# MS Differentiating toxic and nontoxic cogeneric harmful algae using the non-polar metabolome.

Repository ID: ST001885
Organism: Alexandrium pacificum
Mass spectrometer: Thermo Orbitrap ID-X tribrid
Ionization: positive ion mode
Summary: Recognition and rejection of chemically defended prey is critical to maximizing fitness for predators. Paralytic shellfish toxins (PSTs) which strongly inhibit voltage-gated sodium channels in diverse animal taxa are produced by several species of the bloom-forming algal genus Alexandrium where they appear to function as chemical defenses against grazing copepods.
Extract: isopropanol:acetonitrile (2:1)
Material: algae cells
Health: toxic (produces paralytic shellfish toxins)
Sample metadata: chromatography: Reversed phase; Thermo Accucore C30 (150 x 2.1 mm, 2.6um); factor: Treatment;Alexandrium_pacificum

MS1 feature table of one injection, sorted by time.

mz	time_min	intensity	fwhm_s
887.753	7.28	2.9e6	9
920.828	7.28	1.1e6	5
1786.400	7.28	8.4e5	6
820.703	7.28	7.8e5	4
971.847	7.28	6.4e5	3
957.831	7.28	6.2e5	4
782.702	7.28	5.3e5	3
906.812	7.29	2.2e6	5
870.755	7.29	1.1e6	6
1813.420	7.29	1.1e6	3
1861.425	7.29	8.2e5	6
890.781	7.29	8.1e5	8
982.786	7.29	6.5e5	5
1077.863	7.29	6.4e5	4
369.352	7.29	5.1e5	10
856.739	7.29	2.0e6	4
774.661	7.29	1.8e6	6
832.739	7.29	1.2e6	4
847.758	7.29	7.5e5	3
1084.852	7.29	7.3e5	5
846.755	7.29	6.9e5	4
1087.821	7.29	6.2e5	2
944.739	7.29	5.9e5	5
810.718	7.29	5.6e5	5
1407.137	7.29	4.9e5	4
1160.958	7.29	4.8e5	4
1018.786	7.30	3.3e6	3
968.770	7.30	2.5e6	4
1096.851	7.30	2.2e6	4
882.755	7.30	1.4e6	6
1433.153	7.30	1.2e6	3
698.630	7.30	9.5e5	4
1146.942	7.30	8.7e5	3
997.805	7.30	7.2e5	4
919.758	7.30	7.2e5	9
1047.820	7.30	6.8e5	3
817.690	7.30	6.4e5	6
1086.818	7.30	5.5e5	3
979.758	7.30	5.1e5	4
712.645	7.30	4.9e5	4
816.687	7.30	4.9e5	8
811.701	7.30	4.8e5	3
838.729	7.31	4.1e6	4
945.694	7.31	3.7e6	4
754.635	7.31	3.1e6	4
737.608	7.31	1.9e6	3
1110.848	7.31	1.4e6	4
1124.864	7.31	1.2e6	4
1913.459	7.31	7.9e5	3
1963.473	7.31	6.6e5	2
1006.844	7.31	6.4e5	6
1069.805	7.31	6.1e5	4
1046.817	7.31	5.8e5	3
740.619	7.31	5.0e5	3
782.666	7.31	5.0e5	3
980.828	7.31	5.0e5	4
893.721	7.31	4.8e5	4
952.739	7.32	1.5e6	4
1045.726	7.32	1.0e6	3
784.703	7.32	6.9e5	3
458.420	7.32	6.0e5	9
817.632	7.32	5.1e5	6
843.705	7.33	1.2e6	6
1402.968	7.33	1.1e6	3
888.765	7.33	1.1e6	7
1303.364	7.33	1.0e6	4
720.650	7.33	9.5e5	3
1100.864	7.33	8.1e5	3
962.781	7.33	7.8e5	4
1838.431	7.33	7.2e5	4
810.697	7.33	6.3e5	4
1021.726	7.33	5.2e5	3
958.842	7.33	5.2e5	8
869.722	7.33	4.7e5	12
892.740	7.34	1.8e6	3
871.823	7.34	1.3e6	3
1735.381	7.34	8.3e5	3
1012.796	7.34	8.2e5	3
724.645	7.34	8.1e5	6
1888.447	7.34	6.1e5	5
800.677	7.35	2.1e6	6
838.750	7.35	2.0e6	4
784.718	7.35	1.9e6	3
1787.409	7.35	1.4e6	3
970.786	7.35	1.1e6	4
1505.153	7.35	1.1e6	3
1086.848	7.35	1.0e6	4
1811.413	7.35	9.3e5	3
1712.385	7.35	9.1e5	4
921.774	7.35	8.9e5	4
1766.352	7.35	8.7e5	3
885.839	7.35	8.1e5	3
815.696	7.35	7.7e5	4
1785.397	7.35	7.3e5	2
1327.063	7.35	5.7e5	4
922.750	7.35	5.4e5	3
956.770	7.35	5.0e5	4
876.708	7.36	4.4e6	4
869.663	7.36	4.3e6	5
943.758	7.36	2.5e6	5
893.743	7.36	1.8e6	4
1761.397	7.36	1.5e6	3
972.765	7.36	1.3e6	4
1817.371	7.36	6.7e5	2
1717.340	7.36	5.9e5	3
834.734	7.36	5.3e5	3
942.756	7.37	2.6e6	4
750.661	7.37	5.7e5	3
1685.366	7.37	5.0e5	4
750.559	7.37	4.9e5	5
1421.153	7.38	3.2e6	4
918.746	7.38	2.2e6	3
908.792	7.38	1.4e6	4
1473.185	7.39	3.5e6	3
793.632	7.39	2.9e6	3
816.708	7.39	2.9e6	3
1066.786	7.39	2.5e6	4
1379.106	7.39	9.8e5	3
882.776	7.39	9.3e5	3
906.776	7.39	9.1e5	3
844.739	7.39	6.9e5	6
995.783	7.39	5.1e5	3
972.713	7.40	1.4e6	3
971.710	7.40	1.3e6	3
846.719	7.40	1.1e6	3
898.785	7.40	8.3e5	3
845.663	7.40	3.4e6	4
978.755	7.40	3.2e6	3
868.739	7.40	3.2e6	4
1036.833	7.40	2.2e6	8
1405.122	7.40	2.0e6	5
1051.852	7.40	1.3e6	7
1661.365	7.40	6.7e5	5
868.760	7.40	5.1e5	2
1431.138	7.41	1.7e6	4
1662.370	7.41	1.3e6	3
545.456	7.41	6.1e5	4
916.796	7.41	5.3e5	5
963.666	7.41	5.1e5	6
1742.352	7.41	4.9e5	6
946.786	7.42	2.5e6	4
868.720	7.42	8.9e5	9
1687.380	7.42	7.3e5	8
932.771	7.42	7.0e5	6
1718.352	7.42	6.6e5	3
897.838	7.42	6.3e5	3
1713.396	7.43	2.7e6	3
896.770	7.43	1.4e6	7
888.766	7.43	1.3e6	5
1768.368	7.43	1.1e6	4
931.750	7.43	8.4e5	4
904.740	7.43	6.5e5	2
595.472	7.43	6.4e5	3
911.653	7.43	6.4e5	6
1002.783	7.43	5.7e5	4
997.805	7.43	5.6e5	3
846.755	7.43	5.1e5	6
999.820	7.44	3.6e6	5
712.645	7.44	3.6e6	4
1787.412	7.44	2.8e6	4
776.677	7.44	2.4e6	4
938.781	7.44	1.9e6	6
1737.397	7.44	1.8e6	5
810.734	7.44	1.4e6	3
173.449	7.44	1.2e6	6
1818.383	7.44	1.1e6	4
782.724	7.44	9.4e5	6
1837.428	7.44	9.4e5	4
1488.203	7.44	6.5e5	3
796.739	7.44	5.7e5	5
1001.780	7.44	5.6e5	4
1813.427	7.45	3.6e6	3
866.781	7.45	1.9e6	2
948.765	7.45	1.3e6	3
1890.464	7.45	7.6e5	2
1461.184	7.45	7.3e5	5
1377.383	7.45	6.1e5	4
956.792	7.45	6.1e5	9
335.258	7.45	5.4e5	5
1811.412	7.45	5.3e5	3
1792.367	7.45	4.8e5	9
945.694	7.46	3.9e6	6
892.796	7.46	2.2e6	4
972.801	7.46	2.0e6	4
969.774	7.46	1.9e6	4
958.786	7.46	1.7e6	4
1050.849	7.46	1.5e6	8
1379.382	7.46	9.5e5	4
1863.445	7.46	7.3e5	4
1018.786	7.47	4.1e6	4
1567.038	7.47	3.6e6	5
867.784	7.47	1.8e6	4
1494.077	7.47	6.3e5	2
998.781	7.47	5.8e5	4
1487.201	7.47	5.4e5	3
930.746	7.48	9.9e5	6
836.713	7.48	7.3e5	4
1544.093	7.49	1.6e6	4
810.697	7.49	1.3e6	4
788.656	7.49	6.9e5	4
